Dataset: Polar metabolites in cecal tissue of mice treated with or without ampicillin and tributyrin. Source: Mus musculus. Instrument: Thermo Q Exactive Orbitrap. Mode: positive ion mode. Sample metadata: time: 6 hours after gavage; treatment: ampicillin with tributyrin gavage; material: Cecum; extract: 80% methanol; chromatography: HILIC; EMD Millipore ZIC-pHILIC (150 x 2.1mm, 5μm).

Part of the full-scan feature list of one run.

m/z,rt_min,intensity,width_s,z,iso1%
303.130,15.85,8.1e4,13,-,-
188.055,15.85,7.6e4,15,-,-
345.035,15.85,6.4e4,10,-,-
100.076,15.88,5.3e5,72,-,-
130.159,15.88,3.8e5,195,-,-
305.146,15.88,1.8e5,12,-,-
204.134,15.88,1.2e5,19,-,-
132.066,15.88,8.7e4,153,-,-
333.140,15.88,7.7e4,14,-,-
315.158,15.88,5.8e4,27,-,-
560.080,15.89,6.9e5,17,1,19
497.058,15.89,8.7e4,12,1,15
582.062,15.89,6.3e4,14,1,18
600.225,15.89,5.9e4,29,1,24
315.080,15.91,4.0e5,14,1,11
331.054,15.91,8.1e4,14,-,-
284.053,15.91,6.1e4,14,-,-
325.043,15.94,4.6e5,16,1,10
104.107,15.94,4.1e5,69,-,-
130.086,15.94,3.1e5,96,-,-
76.039,15.94,8.6e4,72,-,-
227.575,15.94,7.1e4,16,-,-
450.019,15.95,2.9e5,14,1,12
465.993,15.95,1.5e5,14,1,12
752.074,15.95,8.9e4,10,1,22
59.061,15.98,7.3e5,291,-,-
293.098,15.98,6.0e5,15,1,13
369.250,15.98,2.8e5,17,1,15
260.053,15.98,1.5e5,15,-,-
241.155,15.98,1.3e5,176,-,-
280.674,15.98,6.0e4,21,-,-
855.067,15.98,2.2e5,12,1,27
381.100,16.01,6.0e5,17,1,15
397.074,16.01,4.5e5,19,1,12
262.103,16.01,3.8e5,19,1,10
185.129,16.01,3.2e5,21,2,29
176.067,16.01,1.6e5,12,-,-
150.058,16.01,6.8e4,51,-,-
250.092,16.01,5.9e4,23,-,-
536.080,16.02,8.8e4,10,1,16
214.647,16.04,1.3e5,15,-,-
353.134,16.04,1.1e5,17,-,-
133.050,16.04,6.5e4,15,-,-
199.132,16.04,6.4e4,25,-,-
639.125,16.05,1.8e5,15,1,23
462.182,16.05,1.8e5,15,1,17
661.055,16.05,1.1e5,11,1,18
549.178,16.05,8.5e4,11,1,21
850.109,16.08,2.7e5,11,1,27
592.137,16.08,9.2e4,13,1,22
376.145,16.10,3.9e5,17,1,13
359.118,16.10,3.3e5,17,1,12
179.055,16.10,2.5e5,17,-,-
277.139,16.10,2.3e5,15,-,-
296.064,16.10,2.3e5,19,-,-
205.155,16.10,2.1e5,25,-,-
197.066,16.10,1.4e5,17,-,-
570.155,16.11,1.9e5,11,1,19
423.131,16.14,4.2e5,15,1,13
213.040,16.14,3.8e5,13,-,-
343.113,16.14,3.0e5,11,-,-
115.069,16.14,2.8e5,51,-,-
72.984,16.14,2.4e5,32,-,-
325.102,16.14,2.1e5,15,-,-
290.020,16.14,2.0e5,13,-,-
216.014,16.14,1.5e5,19,-,-
219.134,16.14,1.5e5,38,-,-
152.055,16.14,1.4e5,15,-,-
395.109,16.14,1.2e5,15,-,-
138.055,16.14,1.2e5,23,-,-
133.074,16.14,9.3e4,17,-,-
279.091,16.14,9.2e4,21,-,-
194.033,16.14,9.0e4,15,-,-
168.066,16.14,7.7e4,21,-,-
445.061,16.14,3.1e5,17,1,9
845.151,16.14,3.0e5,11,1,19
819.125,16.14,2.3e5,13,1,25
656.097,16.14,1.5e5,13,1,17
519.128,16.14,1.4e5,19,1,18
483.046,16.14,1.4e5,13,1,13
461.036,16.14,1.3e5,17,1,9
616.046,16.14,1.2e5,15,1,18
706.114,16.14,7.6e4,17,-,-
705.864,16.14,7.3e4,17,-,-
672.071,16.14,6.0e4,13,1,19
559.107,16.14,5.8e4,15,-,-
204.087,16.17,6.7e5,17,1,11
234.025,16.17,2.8e5,19,-,-
235.093,16.17,2.7e5,17,-,-
249.999,16.17,2.5e5,21,-,-
261.120,16.17,1.1e5,19,-,-
315.106,16.17,7.3e4,13,-,-
405.068,16.17,6.9e4,11,-,-
422.036,16.17,6.1e4,13,-,-
122.995,16.17,5.8e4,11,-,-
625.116,16.17,1.1e5,15,1,21
661.164,16.17,1.0e5,19,1,23
507.134,16.17,8.1e4,15,1,17
112.050,16.20,3.6e5,113,-,-
301.152,16.20,2.1e5,17,-,-
292.103,16.20,1.2e5,15,-,-
247.129,16.20,7.7e4,15,-,-
195.017,16.20,7.0e4,15,-,-
450.128,16.20,4.8e5,23,1,16
596.240,16.20,1.6e5,21,1,24
535.096,16.20,1.5e5,13,1,17
775.134,16.20,1.5e5,11,1,18
826.191,16.20,1.2e5,13,1,30
664.172,16.20,9.8e4,15,1,27
771.126,16.20,8.5e4,11,1,20
705.613,16.20,5.8e4,19,-,-
324.059,16.23,4.9e5,15,1,13
292.114,16.23,3.0e5,15,-,-
274.092,16.23,1.1e5,17,-,-
323.109,16.23,8.1e4,15,-,-
231.988,16.23,7.0e4,19,-,-
615.155,16.24,6.8e5,15,1,22
560.091,16.24,4.5e5,13,1,16
564.099,16.24,3.3e5,11,1,12
500.138,16.24,6.8e4,17,1,14
100.076,16.26,5.5e5,17,-,-
137.610,16.26,3.7e5,13,-,-
166.086,16.26,9.8e4,169,-,-
705.119,16.27,7.6e4,9,-,-
349.054,16.29,5.0e5,17,1,15
276.155,16.29,4.9e5,17,-,-
196.040,16.29,3.3e5,23,-,-
137.046,16.29,2.9e5,17,-,-
146.027,16.29,1.9e5,21,-,-
274.213,16.29,1.0e5,19,-,-
343.123,16.29,7.8e4,15,-,-
245.042,16.29,6.0e4,13,-,-
472.167,16.30,5.9e5,13,1,20
749.109,16.30,1.0e5,13,1,26
454.156,16.30,7.4e4,15,1,21
633.236,16.30,6.6e4,15,1,25
701.110,16.30,6.1e4,11,1,21
216.147,16.32,3.6e5,15,2,20
353.114,16.32,1.4e5,17,-,-
253.122,16.32,1.3e5,155,-,-
247.140,16.32,1.1e5,27,-,-
490.074,16.33,2.4e5,13,1,13
494.082,16.33,8.7e4,12,1,10
373.245,16.36,7.6e5,19,-,-
365.106,16.36,2.2e5,17,-,-
438.172,16.36,6.2e4,19,-,-
601.196,16.36,2.1e5,23,1,24
617.170,16.36,1.5e5,21,1,24
569.057,16.36,1.1e5,19,1,15
505.196,16.36,8.2e4,25,1,24
484.143,16.36,6.9e4,13,-,-
283.046,16.39,4.0e5,17,-,-
179.982,16.39,1.6e5,21,-,-
381.080,16.39,1.2e5,15,-,-
143.030,16.39,1.0e5,23,-,-
808.249,16.39,1.7e5,15,1,30
469.107,16.39,1.2e5,15,1,17
187.126,16.42,7.5e5,21,2,20
319.161,16.42,2.4e5,16,1,19
399.145,16.42,1.4e5,21,-,-
374.248,16.42,1.4e5,19,-,-
115.063,16.42,1.3e5,48,-,-
291.130,16.42,1.2e5,16,-,-
305.027,16.42,8.1e4,16,-,-
278.098,16.42,5.7e4,18,-,-
484.277,16.43,2.6e5,17,1,25
164.008,16.45,3.4e5,23,-,-
221.077,16.45,1.5e5,23,-,-
89.071,16.45,1.1e5,273,-,-
526.175,16.46,1.7e5,16,1,20
542.149,16.46,1.5e5,16,1,27
591.148,16.46,1.1e5,17,1,18
542.081,16.46,8.1e4,14,1,13
234.077,16.49,5.0e5,25,1,9
273.119,16.49,1.9e5,14,-,-
290.146,16.49,1.8e5,14,-,-
72.984,16.49,1.6e5,12,-,-
401.061,16.49,1.4e5,16,-,-
288.075,16.49,9.8e4,18,-,-
277.095,16.49,8.0e4,21,-,-
185.990,16.49,7.6e4,16,-,-
64.016,16.49,7.0e4,33,-,-
341.181,16.49,6.4e4,16,-,-
361.183,16.49,5.7e4,14,-,-
472.111,16.49,7.5e4,16,1,27
309.166,16.52,2.7e5,16,1,11
188.176,16.52,6.7e4,33,-,-
262.139,16.52,6.1e4,16,-,-
201.964,16.52,5.7e4,14,-,-
143.118,16.55,4.5e5,10,1,8
304.162,16.55,4.4e5,12,1,12
126.091,16.55,3.4e5,19,-,-
335.074,16.55,6.0e4,14,-,-
122.081,16.58,1.9e5,157,-,-
315.158,16.58,5.9e4,31,-,-
507.123,16.59,5.8e4,16,1,22
338.076,16.62,4.5e5,21,1,9
321.129,16.62,3.1e5,23,1,13
106.086,16.62,2.8e5,298,-,-
248.088,16.62,1.3e5,27,-,-
142.948,16.62,5.9e4,12,-,-
324.059,16.65,4.0e5,17,1,11
223.075,16.65,2.6e5,21,-,-
367.135,16.65,1.3e5,13,-,-
206.066,16.65,7.9e4,12,-,-
152.071,16.65,7.3e4,150,-,-
363.176,16.65,7.0e4,23,-,-
100.076,16.68,4.9e5,25,1,6
278.087,16.68,3.1e5,30,-,-
283.019,16.68,8.1e4,13,-,-
538.225,16.69,5.2e5,13,1,22
478.156,16.69,1.1e5,17,1,21
608.240,16.72,6.9e4,17,1,30
527.158,16.75,7.6e5,28,1,20
543.133,16.75,5.2e5,34,1,21
447.068,16.75,4.6e5,13,1,14
676.336,16.75,3.0e5,19,2,42
676.085,16.75,2.3e5,21,2,107
646.195,16.75,1.4e5,26,1,24
243.026,16.78,1.9e5,26,-,-
303.155,16.78,1.7e5,22,-,-
261.037,16.78,8.8e4,31,-,-
260.053,16.78,6.1e4,33,-,-
263.124,16.78,5.8e4,17,-,-
808.248,16.78,4.7e5,20,1,31
571.306,16.78,3.0e5,20,-,-
760.403,16.78,2.4e5,28,3,134
482.171,16.78,1.2e5,17,1,23
633.235,16.78,6.7e4,15,1,23
677.088,16.78,6.0e4,21,-,-
303.119,16.81,2.9e5,16,1,17
360.150,16.81,2.4e5,18,1,13
72.984,16.81,1.6e5,33,-,-
109.028,16.81,1.0e5,16,-,-
256.166,16.81,9.5e4,142,-,-
343.124,16.81,9.0e4,20,-,-
437.134,16.81,8.9e4,15,-,-
249.072,16.81,7.9e4,15,-,-
389.132,16.81,6.4e4,17,-,-
664.117,16.81,1.1e5,7,-,-
814.281,16.81,1.0e5,7,-,-
571.056,16.84,6.0e5,22,-,-
674.815,16.84,1.8e5,13,2,52
571.557,16.84,1.4e5,20,-,-
837.334,16.84,7.7e4,22,1,33
97.028,16.87,1.6e5,30,-,-
765.205,16.87,1.4e5,22,1,34
712.287,16.87,1.2e5,20,-,-
603.153,16.87,1.2e5,22,1,26
768.904,16.87,8.0e4,15,-,-
85.028,16.90,2.6e5,16,-,-
163.060,16.90,1.6e5,16,-,-
145.049,16.90,1.5e5,16,-,-
247.104,16.90,1.5e5,18,-,-
240.142,16.90,1.1e5,158,-,-
504.192,16.90,5.1e5,20,-,-
770.292,16.90,2.7e5,24,-,-
458.151,16.90,1.8e5,22,1,20
666.245,16.90,1.0e5,16,-,-
466.214,16.90,8.5e4,16,1,27
440.140,16.90,7.6e4,20,-,-
768.654,16.90,7.0e4,22,2,61
649.219,16.90,6.3e4,14,1,38
618.073,16.90,5.8e4,7,-,-
100.076,16.93,5.5e5,15,-,-
342.140,16.93,3.0e5,14,1,15
204.087,16.93,2.6e5,24,1,11
180.087,16.93,2.3e5,20,-,-
325.113,16.93,2.3e5,18,-,-
127.039,16.93,1.3e5,16,-,-
142.086,16.93,8.1e4,188,-,-
158.081,16.93,6.3e4,160,-,-
264.071,16.93,5.6e4,18,-,-
710.252,16.93,2.0e5,18,1,30
562.155,16.93,1.3e5,16,1,18
667.228,16.93,1.3e5,16,1,23
788.230,16.93,7.9e4,20,1,34
709.254,16.93,7.0e4,18,-,-
120.065,16.96,4.0e5,55,-,-
132.102,16.96,2.9e5,116,-,-
338.342,16.96,7.3e4,169,-,-
600.225,16.96,1.4e5,16,1,25
692.218,16.96,8.9e4,22,-,-
847.311,16.96,6.2e4,26,-,-
202.647,16.99,3.2e5,15,-,-
298.059,16.99,6.4e4,16,-,-
273.037,16.99,5.9e4,16,-,-
708.108,16.99,6.9e5,16,2,111
676.258,16.99,1.5e5,13,1,34
708.189,16.99,9.0e4,22,1,25
631.149,16.99,7.1e4,15,1,25
870.309,16.99,6.2e4,33,-,-
803.153,16.99,5.7e4,24,-,-
298.187,17.02,1.4e5,18,-,-
708.860,17.02,4.2e5,18,-,-
499.225,17.02,4.0e5,22,1,20
771.296,17.02,9.4e4,24,-,-
139.050,17.05,6.8e4,205,-,-
333.086,17.05,6.7e4,41,-,-
275.076,17.05,6.7e4,13,-,-
105.074,17.08,3.5e5,147,1,12
194.118,17.08,2.2e5,260,-,-
329.098,17.08,1.9e5,15,-,-
233.124,17.08,1.7e5,28,-,-
348.070,17.08,1.0e5,70,-,-
228.196,17.08,9.8e4,180,-,-
380.112,17.08,7.3e4,13,-,-
213.094,17.08,7.0e4,93,-,-
455.090,17.08,8.3e4,15,1,21
319.161,17.11,8.4e4,20,-,-
529.188,17.14,1.0e5,17,1,23
700.277,17.14,1.0e5,15,1,31
191.066,17.17,1.6e5,17,-,-
529.987,17.18,4.0e5,17,1,10
545.959,17.18,2.2e5,19,1,13
792.228,17.18,1.0e5,15,1,33
478.179,17.18,5.8e4,17,1,20
291.130,17.23,5.2e5,15,1,12
126.055,17.23,1.2e5,226,-,-
72.985,17.23,1.1e5,9,-,-
655.277,17.24,1.2e5,19,1,43
422.036,17.26,3.6e5,15,1,9
290.146,17.26,3.0e5,19,-,-
262.140,17.26,2.8e5,21,1,12
304.162,17.26,1.4e5,19,-,-
297.101,17.26,9.5e4,25,-,-
405.010,17.30,3.0e5,15,1,11
109.076,17.30,6.6e4,732,-,-
584.089,17.30,7.1e5,17,1,18
589.045,17.30,2.8e5,17,1,18
605.019,17.30,1.6e5,15,1,17
567.063,17.30,9.5e4,17,1,16
809.012,17.30,8.2e4,13,1,22
611.027,17.30,6.3e4,17,1,18
442.966,17.30,6.1e4,19,1,11
364.065,17.33,5.2e5,15,1,11
100.076,17.33,4.8e5,36,-,-
260.197,17.33,3.0e5,19,1,12
152.057,17.33,7.6e4,19,-,-
276.155,17.33,6.6e4,17,-,-
627.001,17.33,6.5e4,15,1,18
439.156,17.37,1.4e5,23,1,18
621.319,17.37,6.7e4,23,-,-
634.219,17.37,6.6e4,15,1,31
375.224,17.39,4.6e5,16,-,-
366.097,17.39,6.3e4,15,-,-
709.935,17.40,2.1e5,23,-,-
709.792,17.40,1.4e5,31,-,-
828.424,17.40,7.2e4,27,-,-
709.649,17.40,5.9e4,33,-,-
710.078,17.43,1.9e5,27,-,-
710.222,17.43,1.4e5,33,-,-
828.090,17.43,1.0e5,31,-,-
710.365,17.43,8.7e4,31,-,-
827.923,17.43,7.7e4,27,3,114
104.107,17.46,2.6e5,47,-,-
376.228,17.46,7.1e4,17,-,-
139.098,17.49,2.1e5,39,-,-
323.145,17.49,8.8e4,23,-,-
188.139,17.49,7.4e4,17,-,-
612.181,17.50,1.4e5,17,1,24
634.163,17.50,8.2e4,16,1,24
744.083,17.53,4.6e5,16,1,27
327.597,17.55,1.0e5,17,-,-
243.027,17.59,1.6e5,14,-,-
72.984,17.59,1.6e5,37,-,-
298.993,17.59,1.2e5,16,-,-
225.016,17.59,1.1e5,14,-,-
372.545,17.59,9.3e4,16,-,-
277.199,17.59,9.3e4,169,-,-
319.114,17.59,9.1e4,16,-,-
127.039,17.59,8.2e4,18,-,-
177.051,17.59,7.5e4,14,-,-
125.986,17.59,5.8e4,76,-,-
123.594,17.62,3.1e5,18,-,-
261.037,17.62,2.7e5,18,-,-
283.019,17.62,1.8e5,16,-,-
278.064,17.62,1.5e5,18,-,-
319.150,17.65,1.6e5,21,1,17
284.197,17.65,6.4e4,56,-,-
247.178,17.65,6.3e4,18,-,-
349.136,17.68,5.5e5,14,1,14
189.135,17.68,3.8e5,23,1,11
142.948,17.68,1.3e5,52,-,-
243.074,17.68,9.0e4,39,-,-
234.077,17.72,3.0e5,73,-,-
320.109,17.72,1.2e5,18,-,-
315.159,17.72,6.2e4,60,-,-
349.160,17.75,6.4e4,23,-,-
187.000,17.78,1.1e5,19,-,-
846.309,17.79,6.0e5,16,1,34
851.264,17.79,5.9e5,19,1,35
867.238,17.79,2.8e5,18,1,34
667.229,17.79,6.3e4,16,1,27
242.990,17.81,2.2e5,16,-,-
222.061,17.81,1.9e5,16,-,-
227.016,17.81,1.0e5,16,-,-
226.180,17.81,8.7e4,167,-,-
104.045,17.81,6.2e4,46,-,-
600.262,17.82,6.2e4,16,1,23
